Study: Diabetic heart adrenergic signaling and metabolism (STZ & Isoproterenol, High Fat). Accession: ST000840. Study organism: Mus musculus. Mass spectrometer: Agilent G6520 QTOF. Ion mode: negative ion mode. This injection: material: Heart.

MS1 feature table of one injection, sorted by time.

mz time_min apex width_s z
691.945 13.18 9.9e2 147 -
431.157 13.18 8.8e2 15 -
275.207 13.18 8.6e2 16 -
607.350 13.18 8.6e2 12 -
332.102 13.18 8.1e2 8 -
364.220 13.18 7.4e2 6 -
532.280 13.18 7.3e2 22 -
312.890 13.18 6.7e2 40 -
134.960 13.18 6.5e2 14 -
326.007 13.19 1.2e3 10 -
462.252 13.19 1.1e3 10 -
521.087 13.19 8.8e2 60 -
699.335 13.19 7.0e2 6 -
271.085 13.21 1.1e3 48 -
336.880 13.21 8.4e2 34 -
458.202 13.21 7.8e2 10 -
418.215 13.21 7.6e2 9 -
486.230 13.23 1.2e3 78 -
446.214 13.23 9.3e2 12 -
310.887 13.23 8.5e2 9 -
421.203 13.23 7.8e2 13 -
450.278 13.23 7.7e2 34 -
193.046 13.23 6.8e2 6 -
516.260 13.23 6.8e2 9 -
530.281 13.24 7.5e2 9 -
120.028 13.24 7.4e2 47 -
431.161 13.24 6.5e2 15 -
316.048 13.26 1.0e3 43 -
199.792 13.26 9.5e2 55 -
504.267 13.26 9.2e2 8 -
607.340 13.26 8.3e2 10 -
643.329 13.26 8.0e2 22 -
195.893 13.26 7.9e2 31 -
518.270 13.26 7.5e2 8 -
415.153 13.26 7.0e2 10 -
462.241 13.28 1.1e3 7 -
268.885 13.28 1.0e3 33 -
474.221 13.28 8.9e2 5 -
709.322 13.28 6.6e2 32 -
673.331 13.29 1.3e3 131 -
196.982 13.29 9.8e2 37 -
331.248 13.29 7.0e2 25 -
348.074 13.29 6.9e2 15 -
192.057 13.31 9.7e2 90 -
289.057 13.31 9.6e2 7 -
419.193 13.31 7.6e2 15 -
358.136 13.31 6.4e2 12 -
248.960 13.33 9.8e2 16 -
347.194 13.33 8.9e2 9 -
445.219 13.33 7.7e2 13 -
261.042 13.33 6.5e2 49 -
120.025 13.34 7.3e2 7 -
268.888 13.36 1.1e3 4 -
490.267 13.36 1.0e3 10 -
404.212 13.36 9.2e2 20 -
486.224 13.36 9.2e2 10 -
270.881 13.36 7.1e2 9 -
155.936 13.38 9.3e2 24 -
275.089 13.38 8.6e2 25 -
663.320 13.38 7.9e2 13 -
727.328 13.38 7.8e2 58 -
336.878 13.38 7.5e2 12 -
699.336 13.38 6.9e2 22 -
416.247 13.39 1.2e3 97 -
432.246 13.39 1.0e3 22 -
316.045 13.39 7.6e2 9 -
476.290 13.41 9.2e2 6 -
582.334 13.41 6.6e2 12 -
423.251 13.43 8.1e2 22 -
317.079 13.44 1.2e3 57 -
418.217 13.44 1.1e3 22 -
365.207 13.44 8.8e2 49 -
290.054 13.44 7.5e2 13 -
518.269 13.44 6.8e2 12 -
358.138 13.44 6.6e2 41 -
514.261 13.44 6.5e2 23 -
477.249 13.46 9.2e2 13 -
192.055 13.46 6.8e2 7 -
460.209 13.47 9.9e2 12 -
516.258 13.47 8.4e2 11 -
661.340 13.47 8.1e2 24 -
541.267 13.47 6.7e2 27 -
272.867 13.49 1.1e3 48 -
543.272 13.49 7.0e2 11 -
491.249 13.51 1.0e3 16 -
531.272 13.51 1.0e3 14 -
421.206 13.51 8.3e2 13 -
547.276 13.51 7.6e2 31 -
565.288 13.51 7.1e2 6 -
532.282 13.51 6.4e2 10 -
459.280 13.52 1.1e3 7 -
248.959 13.52 1.0e3 7 -
661.345 13.52 7.9e2 23 -
193.044 13.52 6.8e2 30 -
591.303 13.52 6.6e2 6 -
675.336 13.52 6.6e2 5 -
390.109 13.54 1.1e3 88 -
219.832 13.54 1.0e3 93 -
474.237 13.54 9.4e2 12 -
391.255 13.54 8.2e2 6 -
401.176 13.54 7.0e2 58 -
316.864 13.54 6.7e2 22 -
329.072 13.56 1.1e3 6 -
530.285 13.56 9.9e2 24 -
188.929 13.56 7.1e2 12 -
156.936 13.57 9.5e2 60 -
636.335 13.57 7.0e2 11 -
490.258 13.59 1.2e3 15 -
299.803 13.59 8.2e2 83 -
278.139 13.59 7.8e2 49 -
485.242 13.59 6.8e2 43 -
545.262 13.59 6.5e2 54 -
505.252 13.61 1.2e3 36 -
491.241 13.61 1.1e3 8 -
663.327 13.61 7.9e2 17 -
991.912 13.62 8.0e2 146 -
270.887 13.62 6.7e2 11 -
402.119 13.64 1.1e3 55 -
519.246 13.64 9.0e2 21 -
176.886 13.64 7.7e2 19 -
361.168 13.64 7.3e2 36 -
635.179 13.66 8.9e2 37 -
460.214 13.66 8.8e2 8 -
477.253 13.66 8.7e2 9 -
618.313 13.66 7.1e2 6 -
635.185 13.67 9.2e2 51 -
248.031 13.67 7.5e2 16 -
420.216 13.67 7.3e2 14 -
283.248 13.69 9.7e2 124 -
637.315 13.69 9.1e2 14 -
259.967 13.69 8.2e2 31 -
697.325 13.69 6.9e2 31 -
448.245 13.71 8.0e2 8 -
699.349 13.71 7.6e2 16 -
329.075 13.72 1.3e3 23 -
637.181 13.72 8.6e2 52 -
446.224 13.72 8.5e2 17 -
431.157 13.72 7.0e2 12 -
490.269 13.74 1.0e3 15 -
544.277 13.74 7.8e2 13 -
546.281 13.74 7.2e2 29 -
457.265 13.74 6.4e2 8 -
233.030 13.76 1.0e3 11 -
364.218 13.76 7.8e2 31 -
674.335 13.77 7.0e2 18 -
248.958 13.79 1.2e3 24 -
289.055 13.79 1.0e3 8 -
458.199 13.79 8.5e2 74 -
257.914 13.79 7.1e2 13 -
462.243 13.81 9.4e2 7 -
235.098 13.81 7.4e2 28 -
418.219 13.82 1.1e3 7 -
459.281 13.82 1.0e3 13 -
709.324 13.82 7.2e2 15 -
465.239 13.82 7.0e2 8 -
476.302 13.84 1.1e3 20 -
699.352 13.84 7.5e2 16 -
532.284 13.84 7.3e2 12 -
828.958 13.84 6.6e2 27 -
196.982 13.86 9.3e2 57 -
499.256 13.86 8.4e2 63 -
471.235 13.86 8.3e2 9 -
406.139 13.86 6.9e2 23 -
661.336 13.87 7.7e2 5 -
402.123 13.87 7.1e2 15 -
252.996 13.89 1.1e3 14 -
389.106 13.89 1.1e3 86 -
450.281 13.89 1.1e3 29 -
729.335 13.89 6.9e2 30 -
360.125 13.89 6.4e2 6 -
476.291 13.91 1.1e3 18 -
176.885 13.91 1.0e3 20 -
460.212 13.91 9.3e2 15 -
477.262 13.91 8.1e2 9 -
474.239 13.91 7.6e2 9 -
474.229 13.92 8.9e2 8 -
636.333 13.92 8.0e2 15 -
304.155 13.94 7.7e2 16 -
262.992 13.96 1.1e3 79 -
459.278 13.96 1.1e3 5 -
347.193 13.96 9.7e2 81 -
365.204 13.96 9.3e2 6 -
318.128 13.96 9.1e2 11 -
402.983 13.96 8.2e2 26 -
419.256 13.97 7.7e2 17 -
618.320 13.97 6.9e2 24 -
432.241 13.99 1.1e3 52 -
341.011 13.99 9.9e2 11 -
329.078 13.99 9.6e2 9 -
643.334 13.99 9.6e2 54 -
257.910 13.99 7.8e2 42 -
527.257 13.99 7.8e2 36 -
547.269 13.99 7.2e2 7 -
372.112 13.99 6.5e2 12 -
276.038 14.01 1.2e3 6 -
493.289 14.01 7.5e2 6 -
304.151 14.01 6.8e2 14 -
177.025 14.02 7.6e2 8 -
248.031 14.02 7.2e2 48 -
431.156 14.02 7.1e2 6 -
546.280 14.02 7.1e2 7 -
259.962 14.02 6.9e2 7 -
341.016 14.04 8.7e2 17 -
582.340 14.04 8.6e2 109 -
406.226 14.04 8.1e2 47 -
255.809 14.04 7.6e2 12 -
619.315 14.04 7.5e2 76 -
331.086 14.06 1.1e3 130 -
530.288 14.06 9.6e2 24 -
543.275 14.06 7.7e2 11 -
511.275 14.06 6.6e2 14 -
156.937 14.07 8.6e2 15 -
403.160 14.07 7.6e2 27 -
346.075 14.09 9.5e2 58 -
516.257 14.09 7.5e2 9 -
188.930 14.09 7.4e2 14 -
177.028 14.10 1.2e3 10 -
195.021 14.10 1.1e3 72 -
275.089 14.10 1.0e3 42 -
477.250 14.10 9.0e2 8 -
565.291 14.10 7.5e2 24 -
332.091 14.10 6.7e2 10 -
223.992 14.10 6.7e2 17 -
459.287 14.12 1.2e3 8 -
418.216 14.12 1.0e3 18 -
984.957 14.12 7.9e2 77 -
663.327 14.12 7.2e2 11 -
547.279 14.12 6.5e2 14 -
450.286 14.14 1.0e3 12 -
288.052 14.14 9.8e2 87 -
297.807 14.14 9.5e2 83 -
138.930 14.14 8.8e2 83 -
532.286 14.14 8.7e2 26 -
671.307 14.15 9.9e2 184 1
603.934 14.15 7.6e2 97 -
261.111 14.15 7.5e2 12 -
544.273 14.15 7.3e2 37 -
618.312 14.15 7.1e2 5 -
255.806 14.15 6.8e2 6 -
421.204 14.17 8.4e2 18 -
476.308 14.19 1.1e3 6 -
474.243 14.19 8.9e2 19 -
176.889 14.19 8.3e2 7 -
516.262 14.19 7.9e2 13 -
419.192 14.19 7.6e2 6 -
274.868 14.19 6.6e2 8 -
432.245 14.20 1.3e3 18 -
233.031 14.20 1.1e3 8 -
278.139 14.20 9.8e2 6 -
271.086 14.20 7.9e2 27 -
304.155 14.20 7.3e2 9 -
527.264 14.20 6.6e2 8 -
276.037 14.22 1.2e3 18 -
504.267 14.22 1.1e3 54 -
248.959 14.24 9.9e2 20 -
391.233 14.24 8.2e2 19 -
316.044 14.24 7.7e2 7 -
312.886 14.24 7.6e2 16 -
326.012 14.25 1.2e3 46 -
290.890 14.25 8.3e2 60 -
270.881 14.25 8.0e2 17 -
591.301 14.25 7.1e2 40 -
230.903 14.25 6.7e2 60 -
530.295 14.27 9.8e2 7 -
188.927 14.27 8.7e2 29 -
415.152 14.27 6.9e2 5 -
431.257 14.27 6.6e2 14 -
618.320 14.27 6.5e2 5 -
475.270 14.29 1.2e3 14 -
255.810 14.29 9.4e2 11 -
543.266 14.29 7.9e2 24 -
402.978 14.29 7.0e2 9 -
289.052 14.30 1.1e3 17 -
458.199 14.30 8.0e2 18 -
545.262 14.30 6.9e2 46 -
465.235 14.32 7.9e2 6 -
673.338 14.34 1.1e3 7 -
661.343 14.34 9.6e2 71 -
196.979 14.34 7.9e2 11 -
636.329 14.34 7.8e2 34 -
546.284 14.34 7.6e2 15 -
521.083 14.34 6.7e2 15 -
318.128 14.35 6.9e2 24 -
361.165 14.35 6.9e2 27 -
502.240 14.37 1.1e3 49 -
330.948 14.37 7.5e2 13 -
259.963 14.37 6.8e2 8 -
418.209 14.39 1.0e3 8 -
709.321 14.39 7.4e2 37 -
257.804 14.39 7.1e2 43 -
432.243 14.40 9.9e2 10 -
341.017 14.40 9.4e2 11 -
442.109 14.40 8.9e2 18 -
212.915 14.40 7.9e2 24 -
465.112 14.40 6.8e2 8 -
211.916 14.40 6.6e2 13 -
450.279 14.42 1.1e3 15 -
317.080 14.42 1.0e3 63 -
444.212 14.42 1.0e3 9 -
431.255 14.42 7.2e2 10 -
402.120 14.44 9.6e2 17 -
663.327 14.44 7.1e2 9 -
500.240 14.44 6.6e2 7 -
446.218 14.45 1.0e3 13 -
316.045 14.45 7.8e2 7 -
699.353 14.45 7.2e2 17 -
285.072 14.45 7.0e2 8 -
403.167 14.45 6.6e2 8 -
405.135 14.47 1.2e3 8 -
474.231 14.47 9.7e2 13 -
233.034 14.47 9.2e2 6 -
248.958 14.49 1.0e3 54 -
499.250 14.49 9.8e2 14 -
275.090 14.49 9.5e2 21 -
406.224 14.49 7.6e2 16 -
450.288 14.50 1.1e3 13 -
233.030 14.50 1.1e3 12 -
478.273 14.50 6.5e2 11 -
289.893 14.52 1.1e3 73 -
530.292 14.52 1.1e3 9 -
531.262 14.52 9.4e2 26 -
116.920 14.52 8.9e2 12 -
506.253 14.52 6.9e2 8 -
256.949 14.52 6.8e2 12 -
211.066 14.54 1.2e3 62 -
195.897 14.54 8.3e2 11 -
486.231 14.54 8.3e2 14 -
358.135 14.54 6.6e2 33 -
579.299 14.54 6.5e2 21 -
492.274 14.54 6.4e2 10 -
321.177 14.55 9.3e2 20 -
259.905 14.55 7.8e2 62 -
519.260 14.55 7.2e2 15 -
235.905 14.55 7.1e2 5 -
637.320 14.57 1.2e3 49 -
346.076 14.57 8.8e2 30 -
297.803 14.57 8.2e2 18 -
401.174 14.57 6.5e2 18 -
326.006 14.59 9.6e2 10 -
419.190 14.59 9.5e2 8 -
516.267 14.59 9.0e2 21 -
304.153 14.59 8.7e2 40 -
391.236 14.59 8.4e2 9 -
493.225 14.59 7.2e2 12 -
639.301 14.59 6.6e2 50 -
477.258 14.60 1.2e3 12 -
474.236 14.60 1.1e3 11 -
404.209 14.60 1.0e3 47 -
527.253 14.60 8.4e2 45 -
288.050 14.62 9.6e2 8 -
316.048 14.62 9.2e2 34 -
527.261 14.62 7.4e2 19 -
255.806 14.62 7.3e2 20 -
459.282 14.64 1.3e3 36 -
443.109 14.64 1.1e3 13 -
565.283 14.64 7.0e2 14 -
348.081 14.64 6.5e2 13 -
431.159 14.65 1.1e3 6 -
261.112 14.65 8.4e2 17 -
270.887 14.65 7.9e2 15 -
271.084 14.65 6.8e2 29 -
360.121 14.65 6.5e2 20 -
505.250 14.67 1.1e3 6 -
442.113 14.67 8.1e2 41 -
711.316 14.67 7.2e2 63 -
618.315 14.67 6.4e2 17 -
959.936 14.69 1.2e3 8 -
729.332 14.69 6.9e2 20 -
605.314 14.69 6.5e2 35 -
528.263 14.69 6.5e2 9 -
365.205 14.70 1.1e3 13 -
288.050 14.70 8.1e2 8 -
361.168 14.70 8.0e2 29 -
506.262 14.70 6.8e2 8 -
518.260 14.70 6.5e2 22 -
446.222 14.72 1.1e3 21 -
278.136 14.72 1.0e3 35 -
403.168 14.72 6.8e2 7 -
450.282 14.74 1.3e3 28 -
984.958 14.74 7.5e2 28 -
619.311 14.74 7.2e2 20 -
276.035 14.75 1.2e3 34 1
405.138 14.75 1.2e3 19 -
341.015 14.75 9.8e2 22 -
256.946 14.75 9.4e2 60 -
607.348 14.75 9.1e2 13 -
502.242 14.75 9.0e2 19 -
289.890 14.75 6.7e2 11 -
505.258 14.77 1.2e3 4 -
499.257 14.77 1.0e3 25 -
637.322 14.77 9.4e2 14 1
290.888 14.77 8.3e2 11 -
543.268 14.77 7.3e2 5 -
257.911 14.77 6.8e2 7 -
202.041 14.77 6.7e2 46 -
521.083 14.77 6.6e2 15 -
389.110 14.78 1.0e3 6 -
318.131 14.80 6.7e2 16 -
472.228 14.83 1.3e3 18 -
402.119 14.83 8.1e2 9 -
